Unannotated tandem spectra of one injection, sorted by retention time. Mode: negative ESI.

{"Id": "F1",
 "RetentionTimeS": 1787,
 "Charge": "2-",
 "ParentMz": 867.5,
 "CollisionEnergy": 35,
 "productMz": [1621.9, 1355.7, 1263.8, 1262.6, 1098.7, 1097.6, 998.7, 836.7, 810.3, 793.0, 777.2, 762.1, 759.6, 753.8, 740.3, 735.2, 726.6, 726.0, 705.6, 697.6, 691.6, 677.7, 633.0, 630.0, 619.3, 571.3, 545.2, 491.3, 454.1, 339.2],
 "y": [21, 30, 82, 185, 27, 21, 28, 20, 999, 21, 20, 28, 20, 33, 33, 845, 129, 217, 30, 30, 23, 338, 31, 58, 25, 26, 23, 37, 34, 60]}

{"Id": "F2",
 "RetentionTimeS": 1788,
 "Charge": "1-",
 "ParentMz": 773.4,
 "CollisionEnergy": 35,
 "productMz": [755.5, 743.5, 729.4, 711.5, 699.5, 685.4, 672.5, 428.3, 384.2, 354.3],
 "y": [100, 30, 999, 104, 36, 110, 28, 20, 22, 38]}

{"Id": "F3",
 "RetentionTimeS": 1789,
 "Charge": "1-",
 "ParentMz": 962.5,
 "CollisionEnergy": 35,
 "productMz": [944.5, 872.5, 842.5, 800.5],
 "y": [98, 95, 229, 999]}

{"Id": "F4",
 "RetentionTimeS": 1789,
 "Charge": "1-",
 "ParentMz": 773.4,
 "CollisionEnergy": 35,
 "productMz": [756.4, 755.4, 743.4, 730.4, 729.4, 712.5, 711.4, 699.5, 686.4, 685.4, 672.5, 557.4, 384.3, 354.3],
 "y": [35, 78, 29, 438, 999, 57, 91, 38, 40, 100, 39, 24, 20, 38]}

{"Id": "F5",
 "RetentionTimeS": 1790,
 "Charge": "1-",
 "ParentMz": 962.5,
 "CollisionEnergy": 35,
 "productMz": [945.5, 944.6, 873.6, 872.5, 843.5, 842.5, 801.6, 800.5],
 "y": [83, 66, 62, 85, 173, 120, 979, 999]}

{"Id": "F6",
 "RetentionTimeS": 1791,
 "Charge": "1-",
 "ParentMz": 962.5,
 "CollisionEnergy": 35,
 "productMz": [944.6, 872.5, 842.5, 800.5],
 "y": [39, 76, 110, 999]}

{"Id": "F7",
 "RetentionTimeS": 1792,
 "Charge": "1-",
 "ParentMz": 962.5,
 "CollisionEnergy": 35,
 "productMz": [944.5, 873.6, 872.5, 843.6, 842.4, 801.5, 800.5],
 "y": [31, 35, 80, 46, 101, 437, 999]}

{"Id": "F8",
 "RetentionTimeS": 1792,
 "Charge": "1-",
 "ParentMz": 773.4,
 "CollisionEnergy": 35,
 "productMz": [756.4, 755.4, 743.4, 730.5, 729.4, 712.6, 711.4, 699.4, 686.4, 685.3, 673.5, 672.4, 557.4, 428.2, 384.2, 354.3],
 "y": [62, 88, 30, 598, 999, 71, 106, 27, 49, 86, 22, 45, 27, 22, 20, 35]}

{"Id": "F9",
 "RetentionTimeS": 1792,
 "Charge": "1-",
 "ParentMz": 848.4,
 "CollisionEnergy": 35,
 "productMz": [830.5, 758.5, 728.4, 714.5, 686.4, 667.6, 642.5],
 "y": [71, 150, 220, 27, 999, 23, 88]}

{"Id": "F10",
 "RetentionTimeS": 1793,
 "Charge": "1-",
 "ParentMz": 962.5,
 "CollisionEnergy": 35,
 "productMz": [946.5, 945.5, 874.6, 873.5, 844.6, 843.6, 802.6, 801.5, 800.5],
 "y": [36, 34, 58, 78, 62, 51, 779, 999, 213]}

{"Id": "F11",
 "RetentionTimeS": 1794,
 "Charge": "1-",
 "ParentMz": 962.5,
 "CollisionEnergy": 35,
 "productMz": [872.6, 842.4, 800.5],
 "y": [78, 55, 999]}

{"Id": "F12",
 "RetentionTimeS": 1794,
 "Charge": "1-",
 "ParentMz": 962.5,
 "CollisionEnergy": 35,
 "productMz": [944.6, 873.6, 872.5, 843.5, 842.5, 801.5, 800.5],
 "y": [21, 31, 78, 25, 63, 396, 999]}

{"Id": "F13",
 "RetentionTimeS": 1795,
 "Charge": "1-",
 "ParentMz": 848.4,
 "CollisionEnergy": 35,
 "productMz": [830.4, 804.5, 758.5, 740.5, 728.5, 714.3, 686.5, 667.5, 642.5],
 "y": [73, 46, 233, 28, 299, 21, 999, 27, 112]}

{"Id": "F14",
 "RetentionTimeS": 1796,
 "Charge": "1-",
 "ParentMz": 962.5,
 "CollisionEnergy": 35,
 "productMz": [874.6, 873.5, 844.6, 843.6, 802.5, 801.5, 800.6],
 "y": [59, 72, 41, 43, 526, 999, 217]}

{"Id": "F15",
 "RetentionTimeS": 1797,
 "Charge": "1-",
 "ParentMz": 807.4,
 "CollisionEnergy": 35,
 "productMz": [790.4, 789.4, 717.8, 710.6, 709.5, 702.5, 701.4, 692.5, 669.0, 657.5, 640.5, 639.5, 638.5, 621.4, 580.3, 577.3, 550.1, 548.5, 547.5, 527.5, 511.2, 510.3, 501.3, 465.3, 440.4, 439.3, 422.4, 421.3, 404.4, 386.1, 384.3, 333.3, 325.2, 314.9, 308.2, 276.2],
 "y": [112, 98, 25, 91, 501, 65, 209, 79, 22, 27, 33, 87, 147, 76, 214, 34, 55, 96, 944, 53, 33, 503, 26, 62, 76, 999, 29, 72, 77, 26, 353, 48, 27, 54, 29, 101]}

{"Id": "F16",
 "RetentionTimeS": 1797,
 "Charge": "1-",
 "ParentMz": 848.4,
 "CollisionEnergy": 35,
 "productMz": [812.4, 764.6, 758.5, 728.5, 714.6, 686.5, 684.5, 676.0, 667.4, 642.6],
 "y": [32, 24, 286, 243, 39, 999, 107, 49, 73, 52]}

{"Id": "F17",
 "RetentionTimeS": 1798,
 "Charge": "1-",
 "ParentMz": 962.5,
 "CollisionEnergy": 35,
 "productMz": [945.5, 874.5, 873.5, 872.6, 844.6, 843.5, 802.6, 801.5, 800.6, 783.4],
 "y": [23, 105, 105, 20, 53, 80, 582, 999, 259, 20]}

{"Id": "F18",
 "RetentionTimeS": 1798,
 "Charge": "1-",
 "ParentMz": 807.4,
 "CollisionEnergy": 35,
 "productMz": [791.2, 790.4, 789.3, 764.4, 718.4, 711.7, 710.5, 709.4, 702.6, 701.5, 693.5, 684.4, 645.1, 640.6, 639.4, 638.3, 621.3, 612.6, 581.2, 580.3, 551.3, 550.2, 549.2, 548.4, 547.4, 511.4, 510.4, 440.3, 439.3, 404.2, 384.3, 366.5, 333.3, 328.1, 315.2, 276.2],
 "y": [77, 139, 105, 37, 52, 50, 331, 240, 74, 166, 61, 38, 65, 49, 243, 49, 61, 42, 81, 85, 41, 46, 31, 263, 826, 75, 288, 380, 999, 61, 536, 57, 47, 32, 56, 198]}

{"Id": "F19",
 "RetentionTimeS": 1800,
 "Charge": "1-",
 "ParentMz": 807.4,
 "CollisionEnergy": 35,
 "productMz": [790.0, 789.3, 764.3, 761.5, 720.9, 710.5, 709.5, 702.3, 701.4, 692.5, 683.6, 657.6, 639.5, 621.2, 580.4, 550.3, 548.4, 547.3, 515.4, 511.5, 510.4, 485.5, 471.8, 440.2, 439.4, 421.3, 404.3, 384.3, 348.2, 333.3, 315.4, 308.2, 307.3, 291.3, 276.1, 250.2],
 "y": [57, 171, 31, 33, 41, 68, 388, 55, 196, 49, 44, 73, 107, 56, 143, 118, 107, 999, 30, 84, 288, 82, 31, 49, 703, 101, 37, 302, 50, 65, 53, 52, 31, 32, 203, 38]}

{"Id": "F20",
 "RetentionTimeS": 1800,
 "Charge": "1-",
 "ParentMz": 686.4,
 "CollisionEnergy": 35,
 "productMz": [668.4, 642.5, 624.5, 598.5, 585.4, 580.4, 439.3, 395.3],
 "y": [58, 999, 54, 353, 63, 31, 35, 81]}

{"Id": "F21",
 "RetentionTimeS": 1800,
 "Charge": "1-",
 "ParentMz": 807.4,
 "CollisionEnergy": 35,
 "productMz": [790.6, 789.6, 763.6, 762.6, 747.5, 739.0, 710.5, 709.6, 702.6, 701.4, 693.5, 640.3, 639.5, 638.5, 622.3, 621.4, 607.6, 581.5, 580.3, 550.6, 548.4, 547.4, 530.4, 515.4, 511.4, 510.3, 466.3, 440.3, 439.3, 421.1, 384.3, 379.6, 333.3, 315.1, 308.2, 276.2],
 "y": [122, 72, 102, 83, 52, 40, 422, 191, 112, 205, 128, 65, 358, 88, 51, 64, 43, 134, 100, 83, 396, 853, 79, 41, 147, 359, 40, 390, 999, 72, 398, 50, 59, 61, 87, 341]}

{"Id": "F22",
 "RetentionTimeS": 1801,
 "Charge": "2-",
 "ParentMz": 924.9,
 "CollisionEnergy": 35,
 "productMz": [1560.6, 1559.6, 1268.5, 916.1, 903.2, 894.2, 885.5, 779.6, 770.6, 764.6, 757.6, 748.5, 742.5],
 "y": [106, 182, 30, 129, 54, 122, 23, 999, 32, 36, 271, 29, 42]}

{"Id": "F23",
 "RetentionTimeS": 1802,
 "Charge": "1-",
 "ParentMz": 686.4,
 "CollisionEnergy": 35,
 "productMz": [668.4, 642.4, 624.5, 598.4, 585.4, 580.5, 439.2, 395.2],
 "y": [55, 999, 73, 346, 79, 23, 31, 79]}

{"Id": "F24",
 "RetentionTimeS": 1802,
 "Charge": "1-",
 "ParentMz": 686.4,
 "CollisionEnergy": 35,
 "productMz": [669.5, 668.4, 643.4, 642.5, 625.5, 624.4, 599.4, 598.4, 586.5, 585.4, 580.4, 439.4, 396.2, 395.3],
 "y": [26, 61, 328, 999, 21, 58, 120, 291, 23, 69, 23, 32, 23, 66]}

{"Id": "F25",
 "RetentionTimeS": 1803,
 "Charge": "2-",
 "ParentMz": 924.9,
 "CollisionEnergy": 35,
 "productMz": [1560.7, 1559.6, 1268.6, 916.0, 906.8, 903.0, 901.1, 894.1, 885.5, 779.5, 770.5, 764.5, 757.5, 748.4, 742.5, 673.2, 290.2],
 "y": [62, 276, 26, 78, 41, 36, 27, 168, 24, 999, 31, 42, 322, 36, 28, 27, 23]}

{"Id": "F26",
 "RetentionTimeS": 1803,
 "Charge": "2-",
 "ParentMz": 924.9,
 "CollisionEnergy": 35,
 "productMz": [1560.7, 1559.6, 916.2, 903.0, 894.3, 885.5, 779.6, 770.7, 764.6, 757.6, 748.7, 742.7, 290.2],
 "y": [106, 205, 103, 25, 103, 30, 999, 41, 29, 288, 24, 38, 29]}

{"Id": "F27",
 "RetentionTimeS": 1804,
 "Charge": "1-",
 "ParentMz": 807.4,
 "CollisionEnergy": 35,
 "productMz": [790.4, 789.6, 784.8, 776.2, 771.4, 726.0, 718.3, 716.7, 713.3, 712.3, 709.3, 701.6, 692.5, 657.7, 639.3, 621.4, 615.7, 580.3, 552.4, 551.4, 550.3, 548.5, 547.5, 533.5, 527.4, 511.2, 510.3, 465.0, 440.4, 439.3, 422.4, 404.5, 384.3, 333.3, 315.3, 276.2],
 "y": [93, 105, 31, 90, 49, 52, 54, 85, 48, 32, 629, 136, 36, 32, 63, 47, 46, 138, 58, 27, 94, 33, 546, 54, 48, 73, 117, 46, 67, 999, 27, 43, 234, 60, 40, 52]}

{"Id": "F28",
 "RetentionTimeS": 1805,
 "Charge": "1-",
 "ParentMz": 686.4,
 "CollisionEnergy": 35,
 "productMz": [668.5, 642.4, 624.5, 598.5, 585.4, 580.4, 439.3, 395.3],
 "y": [52, 999, 65, 368, 79, 27, 28, 76]}

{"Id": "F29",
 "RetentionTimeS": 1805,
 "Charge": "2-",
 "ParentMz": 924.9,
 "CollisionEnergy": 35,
 "productMz": [1560.7, 1559.6, 1268.6, 916.1, 903.0, 901.1, 894.0, 885.5, 779.5, 764.4, 758.1, 757.4, 748.5, 742.5],
 "y": [38, 232, 35, 69, 52, 22, 149, 36, 999, 36, 26, 231, 22, 29]}

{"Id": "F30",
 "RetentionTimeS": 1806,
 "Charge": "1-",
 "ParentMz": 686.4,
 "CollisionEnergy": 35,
 "productMz": [669.5, 668.4, 643.4, 642.4, 624.4, 599.5, 598.5, 586.4, 585.5, 580.4, 439.3, 396.4, 395.3],
 "y": [21, 43, 375, 999, 59, 135, 285, 31, 66, 27, 30, 23, 75]}

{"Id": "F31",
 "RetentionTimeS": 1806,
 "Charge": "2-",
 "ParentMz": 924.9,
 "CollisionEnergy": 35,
 "productMz": [1560.7, 1559.6, 1268.6, 916.2, 907.2, 902.9, 901.3, 894.2, 885.5, 779.6, 770.8, 764.6, 757.6, 742.7, 290.2],
 "y": [125, 207, 22, 122, 21, 30, 22, 121, 31, 999, 29, 42, 224, 39, 27]}

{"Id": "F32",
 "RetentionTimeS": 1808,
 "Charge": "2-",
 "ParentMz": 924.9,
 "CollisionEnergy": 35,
 "productMz": [1560.7, 1559.6, 1268.4, 916.0, 907.1, 903.7, 903.0, 901.0, 894.1, 885.5, 779.6, 770.5, 764.5, 757.6, 742.6, 290.1],
 "y": [78, 300, 25, 78, 23, 25, 57, 33, 175, 23, 999, 49, 23, 247, 41, 21]}

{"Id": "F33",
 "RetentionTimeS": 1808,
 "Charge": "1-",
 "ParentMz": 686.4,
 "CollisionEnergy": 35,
 "productMz": [668.4, 643.5, 642.4, 625.4, 624.4, 599.5, 598.5, 586.5, 585.4, 580.5, 439.3, 396.3, 395.3],
 "y": [46, 467, 999, 25, 70, 121, 301, 25, 85, 25, 31, 20, 88]}

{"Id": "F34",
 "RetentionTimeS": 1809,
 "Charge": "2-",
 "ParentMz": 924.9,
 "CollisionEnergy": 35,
 "productMz": [1561.7, 1560.7, 1559.8, 1268.7, 917.0, 916.2, 903.2, 894.2, 885.6, 780.5, 779.7, 770.6, 764.7, 757.7],
 "y": [48, 102, 153, 21, 22, 139, 71, 81, 23, 103, 999, 27, 41, 206]}

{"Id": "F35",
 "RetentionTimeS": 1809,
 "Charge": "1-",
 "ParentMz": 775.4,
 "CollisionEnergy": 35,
 "productMz": [757.4, 745.5, 744.8, 731.5, 730.2, 727.4, 717.4, 713.5, 703.5, 701.4, 693.7, 687.4, 685.9, 683.3, 674.4, 669.4, 657.6, 656.4, 645.3, 630.5, 613.4, 612.5, 587.4, 569.4, 543.2, 513.3, 486.2, 442.2],
 "y": [588, 157, 23, 999, 69, 88, 32, 240, 24, 61, 22, 125, 21, 41, 132, 20, 41, 43, 29, 23, 23, 29, 184, 24, 112, 23, 31, 21]}

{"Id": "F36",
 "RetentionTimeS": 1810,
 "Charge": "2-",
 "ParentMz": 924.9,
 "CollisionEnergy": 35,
 "productMz": [1561.8, 1560.7, 1559.7, 916.6, 916.0, 903.3, 895.0, 894.3, 885.5, 780.5, 779.7, 770.7, 764.7, 758.2, 757.5, 742.7, 290.2],
 "y": [62, 133, 164, 81, 108, 74, 42, 100, 23, 146, 999, 33, 48, 133, 130, 27, 21]}

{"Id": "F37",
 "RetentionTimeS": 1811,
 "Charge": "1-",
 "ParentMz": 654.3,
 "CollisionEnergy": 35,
 "productMz": [637.3, 636.4, 624.3, 618.3, 606.5, 539.5, 522.4, 521.5, 503.3, 470.4, 452.3, 409.3, 355.3, 337.3, 240.2, 222.1],
 "y": [189, 999, 28, 53, 54, 329, 30, 32, 79, 550, 82, 37, 99, 54, 107, 48]}

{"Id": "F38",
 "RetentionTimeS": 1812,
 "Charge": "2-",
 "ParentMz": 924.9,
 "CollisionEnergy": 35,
 "productMz": [1562.8, 1561.6, 1560.7, 1559.8, 916.6, 903.7, 895.6, 894.7, 780.6, 779.9, 771.1, 764.7, 758.6, 757.9, 743.0, 290.1],
 "y": [32, 111, 242, 59, 230, 94, 26, 92, 435, 999, 51, 26, 90, 190, 31, 29]}

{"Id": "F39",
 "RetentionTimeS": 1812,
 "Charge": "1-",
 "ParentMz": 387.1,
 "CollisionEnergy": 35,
 "productMz": [369.4, 341.2],
 "y": [33, 999]}

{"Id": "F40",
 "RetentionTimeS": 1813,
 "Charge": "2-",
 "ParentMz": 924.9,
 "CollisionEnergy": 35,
 "productMz": [1561.7, 1560.6, 1559.6, 916.2, 903.6, 902.8, 894.6, 894.0, 885.5, 780.5, 779.7, 770.9, 764.7, 758.1, 757.4, 742.6, 290.2],
 "y": [44, 131, 144, 156, 35, 28, 81, 25, 21, 129, 999, 24, 41, 136, 85, 26, 21]}

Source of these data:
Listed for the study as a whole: food metagenome, blank sample
MS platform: LTQ-FT (Thermo Fisher Scientific)
Sample: organism: food metagenome; food: Lactic acid bacteria beverages
Study: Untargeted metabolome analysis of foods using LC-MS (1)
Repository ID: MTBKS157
